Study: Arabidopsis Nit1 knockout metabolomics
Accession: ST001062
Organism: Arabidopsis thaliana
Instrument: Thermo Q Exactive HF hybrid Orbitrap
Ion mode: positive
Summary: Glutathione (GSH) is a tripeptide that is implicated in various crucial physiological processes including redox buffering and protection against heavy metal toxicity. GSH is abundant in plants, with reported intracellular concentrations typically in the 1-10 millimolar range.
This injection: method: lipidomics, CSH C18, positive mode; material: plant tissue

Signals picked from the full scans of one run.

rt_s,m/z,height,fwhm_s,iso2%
367,214.034,3.3e5,3,-
367,802.631,3.2e5,4,-
368,214.099,1.2e6,5,-
368,551.426,4.1e5,4,-
368,552.432,3.9e5,2,-
369,908.237,5.5e5,2,72
369,894.031,4.3e5,2,-
370,1089.711,4.1e5,5,-
370,905.577,3.3e5,6,-
371,980.648,3.1e6,6,62
371,834.532,5.8e5,5,-
371,223.130,5.1e5,5,-
371,615.246,4.8e5,7,-
371,1010.686,4.6e5,5,-
371,223.389,3.9e6,5,-
371,223.639,2.8e6,5,-
371,1008.681,8.6e5,5,-
371,894.057,7.7e5,2,-
371,893.060,5.1e5,3,-
371,720.554,2.2e6,5,-
371,994.665,2.1e6,6,51
371,835.533,5.3e5,4,-
371,954.607,4.8e5,4,-
371,953.602,4.8e5,7,-
372,878.521,4.0e5,7,-
372,1088.707,3.4e5,6,-
373,568.428,6.4e5,4,-
373,1009.684,6.1e5,6,-
373,1090.717,4.1e5,6,-
373,751.552,8.0e5,3,-
373,684.204,5.2e5,2,-
373,938.707,5.0e5,3,-
373,304.214,4.9e5,5,-
373,997.671,4.6e5,5,-
373,853.677,3.5e5,3,-
374,522.598,1.7e6,3,-
374,838.658,1.3e6,4,-
374,685.205,3.9e5,2,-
374,937.530,3.5e5,6,-
374,912.693,4.7e5,2,-
375,844.608,2.4e6,3,15
375,870.622,1.1e6,4,16
375,551.426,6.0e5,4,-
375,782.646,4.8e5,2,-
375,842.673,4.4e5,3,-
375,448.841,4.0e5,2,-
375,584.525,4.0e5,3,-
375,930.682,3.6e5,3,-
375,146.064,3.5e5,19,-
375,841.652,3.2e5,2,-
375,746.571,1.3e6,3,-
375,688.573,3.2e5,2,-
375,896.675,3.2e5,3,-
375,748.615,3.1e5,3,-
376,939.549,1.6e6,5,43
376,679.619,9.4e5,5,-
376,826.678,6.7e5,4,-
376,766.651,3.9e5,3,-
376,749.624,2.3e6,4,16
376,552.433,1.2e6,6,-
376,543.493,5.7e5,5,-
376,697.628,5.4e5,4,-
376,848.660,4.7e5,3,-
376,732.667,4.1e5,4,-
376,800.661,3.6e5,4,-
377,214.102,1.2e6,7,-
377,810.602,7.7e5,4,-
377,279.153,5.8e5,4,-
377,696.652,3.2e5,4,-
378,907.535,2.9e6,3,20
378,789.617,1.5e6,6,17
378,214.100,5.8e5,5,-
378,961.532,4.1e5,4,-
378,698.632,4.0e5,4,-
378,737.622,3.7e5,7,-
378,214.106,4.7e5,9,-
379,631.471,2.4e6,5,14
379,848.273,4.0e5,3,53
379,666.604,3.4e5,3,-
379,153.875,3.3e5,4,-
379,638.574,3.6e6,4,10
379,593.515,1.9e6,3,6
379,152.632,1.4e6,4,-
379,152.636,8.8e5,4,-
379,680.622,8.1e5,7,-
379,683.484,8.0e5,4,-
379,152.883,5.7e5,4,-
379,153.871,5.0e5,4,-
379,535.473,3.5e5,4,-
379,152.887,3.3e5,4,-
379,675.454,3.3e5,4,-
379,263.237,5.8e5,4,-
380,163.133,1.7e6,97,-
380,214.034,3.5e5,13,-
380,142.004,3.2e5,4,-
380,867.543,3.5e6,4,20
381,931.596,8.5e5,4,-
381,673.456,7.4e5,5,-
381,688.573,3.4e5,5,-
382,124.087,3.1e5,8,-
382,131.163,1.7e6,3,-
382,226.952,3.4e5,5,-
383,657.487,9.4e5,3,-
383,209.081,9.2e5,3,-
383,601.519,5.5e5,3,-
383,619.529,4.3e5,3,-
383,325.221,3.5e5,7,-
383,371.241,3.2e5,5,-
384,878.670,2.1e6,4,17
384,856.689,1.5e6,4,19
384,413.267,1.2e6,5,-
384,664.590,8.7e5,3,-
384,816.550,6.9e5,4,-
384,798.602,6.0e5,4,-
384,769.487,5.2e5,5,-
384,663.455,4.3e5,14,-
384,436.342,4.2e5,7,-
384,663.568,3.2e5,3,-
384,794.568,1.8e6,4,15
384,852.655,1.7e6,4,-
384,830.673,1.1e6,4,17
384,279.153,6.3e5,6,-
384,393.291,3.7e5,6,-
384,279.141,3.4e5,8,-
385,214.102,1.2e6,7,-
385,214.109,3.4e5,10,-
385,892.609,5.6e5,3,-
385,799.606,4.0e5,3,-
385,442.405,1.4e6,3,-
385,840.649,9.2e5,4,18
385,866.665,7.7e5,4,10
386,214.071,3.7e5,19,-
386,545.509,2.2e6,4,11
386,214.146,3.5e5,14,-
387,891.566,1.4e6,4,-
388,870.623,2.3e6,5,14
388,980.649,9.3e5,5,-
388,662.572,9.2e5,4,-
388,554.449,5.0e5,2,-
388,994.664,4.7e5,4,40
388,565.568,4.3e5,3,-
388,552.515,3.8e5,3,-
388,908.528,3.3e5,3,25
388,214.102,1.3e6,20,-
388,223.382,1.1e6,4,-
388,223.632,7.8e5,4,-
388,223.389,6.8e5,4,-
388,1000.738,5.9e5,3,12
388,223.639,4.9e5,4,-
389,875.571,5.0e5,4,-
389,410.779,7.5e5,7,-
389,982.651,3.2e5,5,-
390,876.574,3.7e5,4,-
390,983.513,3.2e5,5,23
391,820.550,5.3e5,6,-
391,619.531,4.6e5,3,-
391,532.440,3.5e5,19,-
391,411.280,3.4e5,7,-
391,664.590,4.0e5,4,-
391,548.505,3.6e5,3,-
392,854.665,6.1e5,3,-
392,191.071,5.3e5,10,-
392,657.487,3.4e5,3,-
392,696.594,8.1e5,3,15
392,781.582,6.7e5,3,-
392,667.528,4.1e5,3,-
392,146.064,3.3e5,11,-
393,894.658,3.6e5,5,-
393,214.106,5.0e5,14,-
393,144.175,4.7e5,22,-
394,867.544,3.3e5,4,-
394,679.432,8.7e5,4,13
394,317.115,3.9e5,10,-
394,216.923,3.1e5,10,-
395,413.267,1.5e6,11,-
395,447.833,4.6e5,3,-
395,782.646,4.3e5,5,-
395,846.600,1.2e6,4,14
395,676.587,9.2e5,7,7
395,1024.747,4.1e5,3,-
395,702.602,3.8e6,7,11
395,1029.702,7.9e5,3,22
395,655.608,5.8e5,7,-
395,434.826,5.1e5,3,-
395,868.584,4.6e5,4,-
395,214.071,3.4e5,4,-
395,868.644,3.1e5,3,-
396,807.595,7.1e5,4,20
396,214.146,3.6e5,9,-
397,848.660,2.2e6,4,20
397,826.678,1.5e6,4,17
397,820.585,1.2e6,5,7
397,363.269,1.1e6,4,-
397,562.536,1.4e6,4,13
397,654.604,1.2e6,7,-
397,580.546,7.6e5,4,-
397,285.258,5.3e5,4,-
397,940.726,5.1e5,4,-
397,800.659,4.9e5,5,-
397,551.426,3.2e5,6,-
398,327.305,7.6e5,4,-
398,822.644,6.1e5,5,-
398,842.566,4.6e5,5,-
398,585.501,1.2e6,4,-
399,624.557,7.7e5,4,-
399,629.513,7.6e5,3,-
399,807.631,3.5e5,2,-
400,131.163,1.7e6,11,-
400,350.255,7.9e5,61,-
400,226.952,4.1e5,10,-
401,812.694,3.1e6,3,16
401,767.632,2.9e6,3,16
401,766.653,2.3e6,3,-
401,805.590,2.0e6,3,-
401,811.673,1.3e6,3,-
401,788.609,8.9e5,4,-
401,407.368,7.8e5,3,-
401,475.431,7.4e5,2,-
401,599.483,6.7e5,3,-
401,531.421,6.4e5,3,-
401,489.373,6.2e5,3,-
401,339.305,5.7e5,7,-
401,847.575,5.2e5,3,44
401,557.437,4.6e5,3,-
401,271.243,4.3e5,3,-
401,421.311,3.7e5,3,-
401,857.604,3.7e5,2,-
401,371.241,3.2e5,14,-
401,748.616,3.2e5,4,-
401,187.403,3.2e5,3,-
401,279.141,3.2e5,13,-
401,191.107,1.6e6,3,-
401,667.546,6.0e5,3,-
401,1029.703,5.8e5,3,29
401,982.259,5.3e5,3,106
401,151.076,5.1e5,3,-
401,205.123,5.0e5,3,-
401,1022.742,5.0e5,3,81
401,463.358,4.1e5,3,-
401,217.195,3.3e5,3,-
401,395.368,3.2e5,5,-
402,573.489,3.5e5,3,-
402,214.109,3.4e5,11,-
402,480.514,1.3e6,4,-
402,709.655,4.6e5,6,-
402,367.268,4.1e5,44,-
402,479.393,3.3e5,17,-
402,834.601,3.2e5,4,-
403,812.618,1.9e6,4,16
403,531.478,1.4e6,4,-
403,708.651,8.6e5,5,-
403,553.461,6.7e5,4,-
403,692.598,4.8e5,3,-
403,693.565,3.5e5,4,-
404,576.536,2.2e6,4,7
404,419.352,1.9e6,3,4
404,816.649,7.9e5,4,-
404,137.123,7.3e5,3,-
404,575.516,5.2e5,4,-
404,137.127,4.7e5,3,-
404,492.442,4.5e5,4,-
404,149.060,3.4e5,3,-
404,156.113,1.0e6,61,-
404,200.074,7.8e5,60,-
404,165.128,6.1e5,3,-
404,167.034,3.1e5,3,-
405,211.168,4.2e5,4,-
405,882.644,3.8e5,6,-
406,907.596,2.9e6,3,21
406,892.544,1.2e6,5,-
406,279.153,5.2e5,3,-
406,551.504,9.8e5,3,14
407,591.497,2.2e6,3,11
407,891.541,1.7e6,5,-
407,586.541,1.7e6,4,-
408,214.106,5.4e5,25,-
409,491.447,3.7e6,3,7
409,324.217,2.0e6,44,-
409,513.429,7.3e5,2,-
409,769.488,6.6e5,3,-
409,436.343,5.4e5,15,-
409,924.629,5.4e5,4,38
409,934.657,4.9e5,7,-
409,663.455,4.8e5,28,-
409,410.779,4.5e5,4,-
409,959.662,3.8e5,2,-
409,551.426,3.4e5,5,-
409,230.140,3.4e5,5,-
409,214.149,3.5e5,3,-
409,323.197,3.5e5,28,-
409,411.786,8.9e5,7,-
410,195.158,3.3e5,59,-
411,552.433,1.3e6,6,-
411,688.610,7.6e5,6,-
411,577.519,6.5e5,4,-
411,869.681,6.4e5,10,-
411,640.589,5.6e5,4,-
411,693.565,2.1e6,5,11
411,894.620,1.1e6,5,18
411,478.390,9.0e5,45,-
411,633.486,6.5e5,3,-
411,339.290,5.5e5,3,-
411,313.274,5.3e5,4,-
411,789.617,4.4e5,4,-
411,130.161,3.3e5,13,-
412,872.638,2.5e6,4,17
412,916.603,5.1e5,6,-
412,784.662,5.3e5,4,-
412,976.739,3.7e5,4,-
412,1023.709,3.4e5,4,-
412,218.121,3.2e5,32,-
412,842.665,1.2e6,4,-
412,191.107,4.4e5,4,-
413,822.566,5.0e5,10,-
413,664.625,1.8e6,4,11
413,686.607,1.3e6,4,-
414,638.609,9.7e5,4,15
415,424.794,8.9e5,6,-
415,660.591,7.0e5,4,-
415,848.581,5.4e5,5,14
415,645.535,3.7e5,3,-
415,857.628,1.8e6,3,22
415,852.673,1.2e6,4,19
415,682.636,5.9e5,4,-
415,704.617,5.7e5,3,-
415,414.270,5.3e5,17,-
416,850.676,1.0e6,4,-
416,828.694,8.0e5,4,17
417,214.102,1.3e6,13,-
418,887.570,1.5e6,3,17
418,412.288,5.6e5,4,-
418,317.115,4.4e5,27,-
418,216.923,4.3e5,11,-
418,891.540,4.2e5,5,-
418,909.553,3.6e5,3,-
418,901.549,1.3e6,3,30
418,923.530,5.1e5,3,-
418,910.552,3.6e5,3,-
418,198.177,3.1e5,15,-
419,226.952,5.2e5,11,-
419,659.502,6.2e5,4,-
419,129.102,4.4e5,48,-
419,666.604,4.2e5,4,-
419,721.611,3.6e5,3,-
419,341.306,3.5e5,4,-
420,130.161,3.9e5,15,-
420,152.048,3.2e5,2,-
420,214.074,6.1e5,12,-
420,425.378,3.1e5,4,-
421,214.080,1.6e6,29,-
421,669.544,4.0e5,4,-
421,279.146,3.4e5,28,-
422,664.588,5.6e5,4,-
422,214.109,3.5e5,10,-
422,206.090,1.0e6,62,-
422,870.599,8.4e5,4,-
422,648.536,7.3e5,4,-
422,325.221,3.7e5,28,-
422,279.142,3.3e5,28,-
422,848.616,3.6e6,4,11
422,236.168,1.9e6,45,-
422,906.702,1.1e6,3,7
422,769.488,5.7e5,6,-
422,884.719,4.7e5,3,-
422,693.565,4.0e5,3,-
422,380.280,3.7e5,20,-
422,1007.717,3.4e5,4,-
422,167.034,3.3e5,7,-
423,131.163,1.5e6,2,-
424,880.686,2.4e6,4,14
424,868.681,1.5e6,4,14
424,858.704,1.2e6,4,15
424,844.582,9.0e5,5,-
424,191.071,8.4e5,3,-
424,209.081,7.3e5,6,-
424,806.534,6.9e5,5,-
424,888.572,5.7e5,3,-
424,1057.734,4.8e5,3,-
425,447.348,3.7e5,11,-
426,1024.759,1.2e6,3,29
426,798.641,7.9e5,6,-
426,1029.715,5.4e5,3,59
426,575.504,4.4e5,3,-
426,194.121,4.0e5,13,-
426,573.488,3.4e5,4,-
426,784.661,2.7e6,4,18
426,789.616,1.5e6,4,21
426,803.597,5.8e5,5,36
426,750.626,3.8e5,4,-
427,746.610,7.7e5,4,-
427,163.133,1.7e6,33,-
427,214.102,1.4e6,9,-
428,411.786,6.0e5,5,-
428,214.071,3.4e5,8,-
428,226.952,5.2e5,8,-
430,413.267,2.1e6,27,-
430,366.264,1.6e6,61,-
431,845.628,2.4e6,3,18
431,216.923,3.9e5,7,-
431,393.291,3.3e5,34,-
